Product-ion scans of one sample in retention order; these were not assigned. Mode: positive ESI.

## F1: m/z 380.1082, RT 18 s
m/e       rel. int.
-------------------
155.0277  8
164.0359  5
170.0336  8
182.0346  4
191.0394  17
200.0444  46
203.0530  100
204.0572  4
209.0493  6
219.0164  3

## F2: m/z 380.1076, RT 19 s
m/e       rel. int.
-------------------
140.0257  4
155.0320  7
161.0287  7
170.0350  4
191.0408  10
200.0435  22
203.0536  100
204.0556  4

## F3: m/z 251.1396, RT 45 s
m/e       rel. int.
-------------------
89.0369   3
117.0363  10
135.0463  31
145.0282  19
146.0316  4
163.0390  100
164.0425  7

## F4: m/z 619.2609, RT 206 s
m/e       rel. int.
-------------------
331.9538  10
393.9709  20
413.9769  12
415.9734  12
455.9881  19
475.9945  24
477.9905  39
540.0067  100
541.0085  8
558.0168  38

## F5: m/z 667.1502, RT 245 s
m/e       rel. int.
-------------------
286.9896  1
287.0553  100
288.0590  20
289.0606  1
535.1042  1
622.0294  15
623.0284  2
667.1518  3

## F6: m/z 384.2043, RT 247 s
m/e       rel. int.
-------------------
156.1379  16
178.1200  21
183.1495  28
196.1318  5
203.1145  4
205.1320  100
206.1335  4
207.0542  4
223.1423  4
384.2039  12

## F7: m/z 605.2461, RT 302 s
m/e       rel. int.
-------------------
237.0276  15
261.0301  14
271.2440  10
279.0389  100
280.0433  14
321.0496  23
335.0655  12
389.0406  21
407.0475  11
467.0716  10

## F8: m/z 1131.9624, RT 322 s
m/e       rel. int.
-------------------
129.0570  7
145.0526  7
147.0669  5
189.1628  9
249.0607  9
483.1016  9
613.1570  10
629.1270  100
630.1241  18
775.1889  6

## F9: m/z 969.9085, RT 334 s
m/e       rel. int.
-------------------
279.0401  17
321.0491  7
335.0645  8
389.0400  10
393.0704  7
407.0483  11
429.2589  8
467.0717  16
629.1207  100
630.1262  24

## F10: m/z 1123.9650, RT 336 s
m/e       rel. int.
-------------------
127.0394  7
147.1096  7
249.0599  12
279.0398  8
393.0723  7
431.2804  14
483.1038  13
629.1242  100
630.1302  14
631.1220  8

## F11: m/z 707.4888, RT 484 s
m/e       rel. int.
-------------------
706.4652  5
707.4911  100

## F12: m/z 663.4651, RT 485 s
m/e       rel. int.
-------------------
622.0245  5
663.4674  100

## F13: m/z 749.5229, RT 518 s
m/e       rel. int.
-------------------
148.9958  15
265.2514  11
313.2738  8
575.5020  100
576.5027  45
577.5176  46
578.5179  25
601.5102  6
623.4990  10
749.5129  9

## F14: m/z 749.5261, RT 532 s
m/e       rel. int.
-------------------
148.9970  14
265.2556  7
311.2618  6
575.5024  100
576.5054  37
577.5186  50
578.5217  19
579.5257  7
601.5200  6
623.4979  11

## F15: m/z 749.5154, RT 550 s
m/e       rel. int.
-------------------
148.9975  23
265.2532  10
575.5032  100
576.5059  31
577.5191  47
578.5251  20
623.5015  13
746.4810  7
747.4950  7
749.5086  10

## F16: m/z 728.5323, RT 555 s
m/e       rel. int.
-------------------
148.9950  17
183.0416  12
263.2368  12
265.2527  12
337.2747  15
599.5015  35
600.5052  22
601.5195  100
602.5229  38
725.5001  14

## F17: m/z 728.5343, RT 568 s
m/e       rel. int.
-------------------
148.9971  11
183.0415  17
263.2400  10
337.2752  15
339.2865  10
599.5006  66
600.5076  32
601.5179  100
602.5205  40
725.5040  16

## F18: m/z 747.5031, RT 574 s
m/e       rel. int.
-------------------
148.9977  55
195.0050  33
575.5026  100
576.5095  43
577.5207  46
601.5157  16
621.4837  25
623.5052  22
745.4770  32
747.4937  34

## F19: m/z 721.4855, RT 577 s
m/e       rel. int.
-------------------
148.9969  100
549.4869  45
550.4908  18
551.5053  18
575.5016  55
576.5027  26
595.4691  45
597.4839  60
598.4901  28
599.5029  40

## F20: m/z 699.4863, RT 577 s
m/e       rel. int.
-------------------
384.3277  81
385.3299  18
401.3544  38
402.3561  11
573.4886  25
574.4891  10
575.5038  100
576.5077  34
577.5163  10
665.5977  29

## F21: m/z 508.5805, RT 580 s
m/e       rel. int.
-------------------
506.5771  12
508.5818  100

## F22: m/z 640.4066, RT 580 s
m/e       rel. int.
-------------------
617.3867  5
617.9047  11
640.4099  100

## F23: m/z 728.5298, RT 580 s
m/e       rel. int.
-------------------
148.9954  8
183.0434  16
263.2375  11
337.2770  14
599.5042  63
600.5063  31
601.5175  100
602.5192  34
603.5263  11
725.5087  10

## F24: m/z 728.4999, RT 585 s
m/e       rel. int.
-------------------
148.9986  11
183.0427  15
263.2370  10
599.5020  64
600.5077  35
601.5184  100
602.5195  24
603.5328  13
725.5070  16
728.4974  57

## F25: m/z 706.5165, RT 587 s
m/e       rel. int.
-------------------
81.0706   6
109.1001  7
117.0929  7
183.0409  9
337.1030  6
339.2822  5
576.5034  12
577.5174  100
578.5182  33
579.5276  9

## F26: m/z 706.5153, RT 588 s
m/e       rel. int.
-------------------
135.1172  6
183.0431  10
239.2361  9
265.2558  6
575.5065  8
576.5110  14
577.5152  100
578.5203  42
579.5220  12

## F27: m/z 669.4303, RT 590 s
m/e       rel. int.
-------------------
87.0445   6
646.4181  9
667.3996  12
669.4301  100

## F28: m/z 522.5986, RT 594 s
m/e       rel. int.
-------------------
520.5831  13
522.5987  100

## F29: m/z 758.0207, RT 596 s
m/e       rel. int.
-------------------
184.0734  100
337.1572  7
573.4950  14
574.4913  9
575.5061  20
576.5034  9
631.5663  11
632.5668  7
756.5135  9
758.0194  95

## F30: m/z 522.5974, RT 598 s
m/e       rel. int.
-------------------
520.5840  11
522.5967  100

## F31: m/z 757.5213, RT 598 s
m/e       rel. int.
-------------------
184.0736  62
185.0769  4
337.1682  6
573.4839  9
575.5037  12
628.5380  5
631.5696  9
632.5701  5
755.4587  9
757.5148  100

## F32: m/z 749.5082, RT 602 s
m/e       rel. int.
-------------------
148.9976  100
575.5049  52
576.5075  21
577.5192  30
601.5161  25
621.4812  27
623.5010  36
624.5058  17
747.4910  35
749.5089  54

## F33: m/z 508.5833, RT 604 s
m/e       rel. int.
-------------------
506.5650  5
508.5818  100

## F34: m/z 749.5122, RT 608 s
m/e       rel. int.
-------------------
148.9980  100
575.5028  45
576.5029  23
599.5049  19
601.5176  21
621.4879  26
623.5010  41
624.5037  19
747.4955  37
749.5120  65

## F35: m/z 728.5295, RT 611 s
m/e       rel. int.
-------------------
148.9981  18
183.0420  9
577.5179  7
599.5023  49
600.5091  25
601.5198  100
602.5220  35
603.5282  13
725.5043  12
726.5062  9

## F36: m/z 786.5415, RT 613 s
m/e       rel. int.
-------------------
184.0743  100
185.0794  8
447.2957  3
575.4993  2
599.4969  7
601.5197  12
602.5242  6
603.5297  7
784.5951  3
786.5366  69

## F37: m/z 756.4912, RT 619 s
m/e       rel. int.
-------------------
184.0744  23
337.1688  6
573.4889  8
575.5015  7
627.5376  11
628.5443  5
631.5678  10
733.4967  4
733.9883  4
756.4913  100

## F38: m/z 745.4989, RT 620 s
m/e       rel. int.
-------------------
148.9969  100
195.0041  35
573.4847  16
575.5012  43
599.5028  32
601.5200  48
602.5181  21
621.4836  41
623.5011  50
743.4625  36

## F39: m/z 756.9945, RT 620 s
m/e       rel. int.
-------------------
184.0741  32
337.1479  7
573.4860  22
574.4923  12
575.5060  22
627.5381  9
631.5699  11
733.4843  7
755.4526  12
756.9925  100

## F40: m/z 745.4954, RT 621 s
m/e       rel. int.
-------------------
148.9975  100
195.0050  33
465.2348  18
575.5048  51
599.5009  28
601.5211  62
621.4861  36
622.4883  15
623.5026  40
743.4566  30

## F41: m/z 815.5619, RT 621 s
m/e       rel. int.
-------------------
117.0910  2
157.1234  2
184.0758  5
337.1055  5
505.3414  2
549.4884  2
563.3784  2
687.6282  4
813.5323  2
815.5579  100

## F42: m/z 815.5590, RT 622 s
m/e       rel. int.
-------------------
184.0716  4
337.1065  6
447.2957  3
505.3380  3
621.4187  2
630.5524  2
632.5739  2
687.6200  3
688.6357  2
815.5603  100

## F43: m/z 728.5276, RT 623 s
m/e       rel. int.
-------------------
148.9974  18
183.0430  10
577.5118  7
599.5026  45
600.5045  21
601.5199  100
602.5226  39
603.5291  11
725.5056  13
726.5070  7

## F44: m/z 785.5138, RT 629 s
m/e       rel. int.
-------------------
184.0737  30
335.1511  3
417.2450  3
575.5089  3
599.5032  5
600.5070  3
601.5134  9
602.5222  5
762.5135  5
785.5123  100

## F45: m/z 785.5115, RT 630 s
m/e       rel. int.
-------------------
87.0462   3
184.0742  38
195.0029  2
599.5041  4
601.5192  14
602.5252  4
603.5334  2
762.5112  5
763.0231  4
785.5135  100

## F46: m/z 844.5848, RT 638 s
m/e       rel. int.
-------------------
186.1274  3
270.9048  4
514.2119  3
599.4964  4
601.5231  4
844.5795  100

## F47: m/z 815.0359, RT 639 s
m/e       rel. int.
-------------------
184.0725  3
417.2472  2
475.2791  2
533.3281  2
575.5118  4
592.3858  2
687.6312  2
791.5343  4
792.0347  3
815.0371  100

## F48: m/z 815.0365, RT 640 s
m/e       rel. int.
-------------------
87.0446   3
184.0723  2
475.2871  4
533.3378  3
575.5057  3
627.5406  2
687.6197  3
791.5249  3
792.0273  4
815.0353  100

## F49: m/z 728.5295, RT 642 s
m/e       rel. int.
-------------------
148.9986  14
183.0432  12
261.2218  8
335.2586  9
599.5016  37
600.5053  19
601.5182  100
602.5213  37
603.5299  16
725.5033  18

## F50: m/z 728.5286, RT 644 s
m/e       rel. int.
-------------------
148.9975  25
183.0413  12
341.3059  8
577.5220  6
599.5022  33
600.5068  13
601.5188  100
602.5222  33
603.5278  11
725.5038  14

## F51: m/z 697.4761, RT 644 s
m/e       rel. int.
-------------------
148.9969  15
183.0428  13
313.2726  15
335.2574  9
571.4696  10
573.4890  98
574.4894  27
575.5028  100
576.5031  25
697.4746  11

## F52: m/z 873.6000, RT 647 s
m/e       rel. int.
-------------------
447.2979  3
505.3248  3
592.2660  6
593.2734  15
594.2786  5
595.4747  3
679.4636  4
871.5057  3
871.5769  14
873.6021  100

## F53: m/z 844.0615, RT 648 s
m/e       rel. int.
-------------------
417.2452  3
475.2938  3
533.3386  2
591.3781  3
649.4196  3
707.4653  2
820.5529  3
821.0645  3
841.0759  2
844.0568  100

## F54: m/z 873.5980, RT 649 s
m/e       rel. int.
-------------------
313.1969  3
389.2485  3
447.2904  4
592.2753  4
593.2715  9
594.2831  5
621.4137  3
871.4067  4
871.5682  19
873.5997  100

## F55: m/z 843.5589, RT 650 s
m/e       rel. int.
-------------------
87.0455   3
200.1217  3
475.2913  3
524.2253  2
533.3265  3
649.4074  2
765.4946  3
820.5527  2
821.0526  2
843.5543  100

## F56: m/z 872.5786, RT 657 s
m/e       rel. int.
-------------------
87.0462   2
417.2458  3
533.3279  2
593.2697  4
649.4094  2
765.4921  3
823.5410  2
849.5551  2
870.6089  3
872.5775  100

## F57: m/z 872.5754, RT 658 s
m/e       rel. int.
-------------------
417.2382  3
475.2876  3
533.3308  2
591.3679  3
649.4103  3
707.4503  2
765.4946  2
823.5468  2
870.6037  2
872.5746  100

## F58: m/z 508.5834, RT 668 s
m/e       rel. int.
-------------------
254.2525  3
282.2795  2
492.5545  2
506.5678  2
508.5818  100

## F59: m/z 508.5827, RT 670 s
m/e       rel. int.
-------------------
253.2660  5
254.2495  30
255.2495  5
256.3047  3
271.2765  5
281.2985  3
282.2809  30
283.2833  5
299.3060  6
508.5829  100

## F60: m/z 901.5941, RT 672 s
m/e       rel. int.
-------------------
87.0460   3
200.1176  3
417.2425  3
591.3798  3
649.4152  3
707.4518  3
765.4973  5
879.1120  2
899.6215  6
901.5992  100

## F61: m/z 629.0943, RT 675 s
m/e       rel. int.
-------------------
389.2556  6
525.3455  5
629.0931  100

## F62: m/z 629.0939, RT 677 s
m/e       rel. int.
-------------------
505.3478  5
629.0937  100

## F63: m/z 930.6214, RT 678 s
m/e       rel. int.
-------------------
117.0904  2
475.2906  4
533.3319  3
534.3302  2
591.3688  2
649.4109  2
707.4568  3
765.4982  2
928.1362  3
930.6207  100

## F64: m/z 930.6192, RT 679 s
m/e       rel. int.
-------------------
87.0455   3
157.1236  2
417.2479  3
475.2888  2
533.3448  2
649.4128  3
707.4465  2
928.1266  2
928.6422  3
930.6207  100

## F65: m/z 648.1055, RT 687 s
m/e       rel. int.
-------------------
133.9758  3
337.1049  23
338.1081  4
648.1050  100

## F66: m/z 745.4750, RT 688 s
m/e       rel. int.
-------------------
148.9984  100
167.0094  13
601.5201  42
602.5248  18
619.4690  26
621.4838  15
623.4987  46
624.5046  15
743.4551  30
745.4784  80

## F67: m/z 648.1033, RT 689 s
m/e       rel. int.
-------------------
157.1033  3
337.1099  11
338.1080  3
496.8264  2
525.8462  3
632.4281  2
632.7522  2
633.0992  3
648.1040  100

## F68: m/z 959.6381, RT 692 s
m/e       rel. int.
-------------------
417.2491  4
475.2976  3
533.3411  2
591.3666  3
649.4178  2
765.4921  3
881.5983  2
957.6693  3
959.6372  100

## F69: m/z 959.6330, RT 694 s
m/e       rel. int.
-------------------
475.2979  4
765.4952  4
959.6428  100

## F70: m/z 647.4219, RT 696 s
m/e       rel. int.
-------------------
337.1068  38
591.3749  7
632.0613  8
632.4092  14
647.4223  100

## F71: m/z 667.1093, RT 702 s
m/e       rel. int.
-------------------
409.2675  5
417.2608  4
447.2866  4
481.3170  5
621.4182  4
651.4422  5
651.7698  6
652.1029  5
665.5457  5
667.1050  100

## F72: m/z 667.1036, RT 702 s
m/e       rel. int.
-------------------
452.2862  5
651.4333  6
651.7708  8
665.4442  3
667.1028  100

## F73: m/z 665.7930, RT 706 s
m/e       rel. int.
-------------------
117.0898  63
136.0630  70
337.1056  50
481.3146  46
510.8342  44
651.4413  52
651.7708  100
652.1086  85

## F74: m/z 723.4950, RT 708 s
m/e       rel. int.
-------------------
148.9978  100
167.0079  16
575.5011  24
595.4703  29
596.4772  14
597.4852  55
598.4929  27
685.4355  24
721.4766  35
723.4929  67

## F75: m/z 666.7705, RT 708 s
m/e       rel. int.
-------------------
496.2706  6
505.3341  4
621.4105  5
651.4332  7
651.7756  11
652.4495  4
666.7705  100

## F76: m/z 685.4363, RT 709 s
m/e       rel. int.
-------------------
685.3038  2
685.4366  100

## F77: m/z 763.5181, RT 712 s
m/e       rel. int.
-------------------
101.0714  100
102.0719  9
148.9989  5
195.0038  6
575.5003  5
761.4631  5
763.5150  8

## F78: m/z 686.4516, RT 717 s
m/e       rel. int.
-------------------
423.2690  4
670.7722  4
671.4453  4
683.4454  3
686.4513  100

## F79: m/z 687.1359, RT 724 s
m/e       rel. int.
-------------------
417.2506  3
671.1160  4
679.4636  4
685.4369  23
687.1338  100

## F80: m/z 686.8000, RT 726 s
m/e       rel. int.
-------------------
380.2466  2
467.3051  3
671.1323  2
686.8002  100

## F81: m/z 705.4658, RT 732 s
m/e       rel. int.
-------------------
365.1303  5
576.5095  6
577.5204  6
690.1370  9
690.4643  13
690.7922  10
705.4634  100

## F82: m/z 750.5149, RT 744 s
m/e       rel. int.
-------------------
148.9974  100
601.5217  22
602.5220  8
603.5402  20
623.5034  34
624.5008  9
625.5168  24
747.4924  49
748.4926  17
750.5131  30

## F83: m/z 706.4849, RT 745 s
m/e       rel. int.
-------------------
365.1318  4
706.4827  100

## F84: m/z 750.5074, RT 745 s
m/e       rel. int.
-------------------
148.9987  100
465.2430  11
601.5150  18
603.5275  11
623.5067  59
624.5042  21
625.5151  30
747.4895  48
748.4936  14
750.5152  30

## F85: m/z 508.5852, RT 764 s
m/e       rel. int.
-------------------
492.5594  2
508.5833  100

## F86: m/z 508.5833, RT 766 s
m/e       rel. int.
-------------------
254.2851  2
256.3023  3
270.3166  2
282.3161  2
492.5456  1
506.5715  2
508.5844  100

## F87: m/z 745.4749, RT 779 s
m/e       rel. int.
-------------------
148.9994  42
170.9817  13
301.2110  8
443.2621  7
465.2390  7
467.2531  11
601.5159  13
623.5037  20
743.4594  39
745.4783  100

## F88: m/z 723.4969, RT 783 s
m/e       rel. int.
-------------------
148.9976  100
575.5075  28
595.4734  23
596.4786  13
597.4868  49
598.4843  21
599.4983  16
720.4657  12
721.4788  36
723.4992  56

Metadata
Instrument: maXis
Study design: Untargeted metabolomics survey of many fruits, vegetables and herbs as part of the Global FoodOmics project. Each food item is extracted with ethanol and profiled by LC-MS/MS, with solvent blanks between samples.
Run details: run type: blank; method: solvent blank
Study: GFOP - Food - Plate2 fruit vegetable
